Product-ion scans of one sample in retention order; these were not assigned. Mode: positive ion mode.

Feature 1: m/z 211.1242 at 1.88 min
small peaks:
130.973 197.104 110.027 134.996 155.055 137.043 83.978
mid-size peaks:
70.026 114.060 183.126 98.026 86.060 122.994 111.997 112.959 155.128 92.986 153.039 148.988
big peaks:
154.049 211.124 138.099

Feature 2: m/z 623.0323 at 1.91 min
small peaks:
413.970 415.966 331.943 541.008 351.950 457.978 289.929 329.946 373.954 559.018 287.934 290.913 269.921 353.944 333.939
mid-size peaks:
477.985 558.015 393.963 475.990 455.984
big peaks:
540.004 623.032

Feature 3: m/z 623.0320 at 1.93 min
small peaks:
415.965 413.970 541.006 331.944 351.949 289.930 457.977 353.945 373.957 291.924 269.922 329.945 290.915 287.935 125.962
mid-size peaks:
477.984 558.015 475.989 393.963 455.982
big peaks:
623.031 540.004

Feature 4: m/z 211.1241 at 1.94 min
small peaks:
104.980 130.972 116.981 111.994 166.097 155.129 155.053 132.977 83.978
mid-size peaks:
98.026 70.026 183.127 114.060 86.061 122.993 134.994 92.986 153.038 197.107
big peaks:
154.048 138.100 211.124

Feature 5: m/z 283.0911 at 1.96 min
small peaks:
98.941 112.959 164.961 118.974 116.956 110.038 100.958 84.923 150.979 136.985 223.030 149.989 197.107 70.025 185.013
mid-size peaks:
191.000 167.000 209.012
big peaks:
130.973 148.986

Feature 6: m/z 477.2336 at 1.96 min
small peaks:
70.026 130.973 166.998 183.125 230.139 191.001 136.047 317.099 152.035 185.075 211.120 197.111 101.038
mid-size peaks:
157.072 151.035 150.027 214.032 249.074 168.042 283.091 148.983
big peaks:
229.137

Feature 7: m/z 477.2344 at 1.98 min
small peaks:
110.038 217.099 136.047 183.125 124.010 130.974 215.036 169.042 312.177 120.050 139.059 129.075
mid-size peaks:
157.071 150.029 214.033 168.041 249.075 230.137 191.001 70.026
big peaks:
229.136 151.037

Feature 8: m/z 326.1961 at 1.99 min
small peaks:
230.138 98.027 136.048 120.052 209.041 280.150 326.195 129.073 156.051 130.969 167.097 107.018 177.967 197.107 324.186 181.076 146.030
mid-size peaks:
70.026
big peaks:
229.136

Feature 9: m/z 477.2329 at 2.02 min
small peaks:
230.139 148.985 185.068 217.101 124.012 223.031 176.984 139.061 194.995 136.048 169.043 211.126
mid-size peaks:
151.035 157.072 150.028 168.040 249.073 70.026 130.973 214.033 183.125
big peaks:
229.137

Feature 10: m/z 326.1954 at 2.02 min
small peaks:
230.140 209.037 326.194 98.028 205.019 183.127 187.009 110.040 136.048 146.029 130.973 148.985 195.090 112.960
mid-size peaks:
70.026
big peaks:
229.136

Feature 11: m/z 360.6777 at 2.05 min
small peaks:
148.985 181.038 223.135 111.043 209.040 84.008 221.119 234.103 138.039 130.972 244.113
mid-size peaks:
84.045 226.100 251.136 235.103 176.097 70.026 166.035 156.051
big peaks:
129.073 110.040 116.039

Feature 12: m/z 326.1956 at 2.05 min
small peaks:
230.141 129.072 209.041 326.197 136.046 98.027 71.029 107.018 195.090 205.018 183.126 120.050 84.045 116.039 148.988 110.036 112.058
mid-size peaks:
70.025
big peaks:
229.136

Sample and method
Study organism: Skin microbe isolates
MS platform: impact HD
Study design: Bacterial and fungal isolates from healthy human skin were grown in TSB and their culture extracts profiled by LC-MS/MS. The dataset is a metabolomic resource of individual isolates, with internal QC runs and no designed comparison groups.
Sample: material: culture extract of skin isolate; medium: TSB; setting: human skin isolate; extract: SPE HLB, 100% MeOH elution
Project: Human Skin Microbiome Isolates
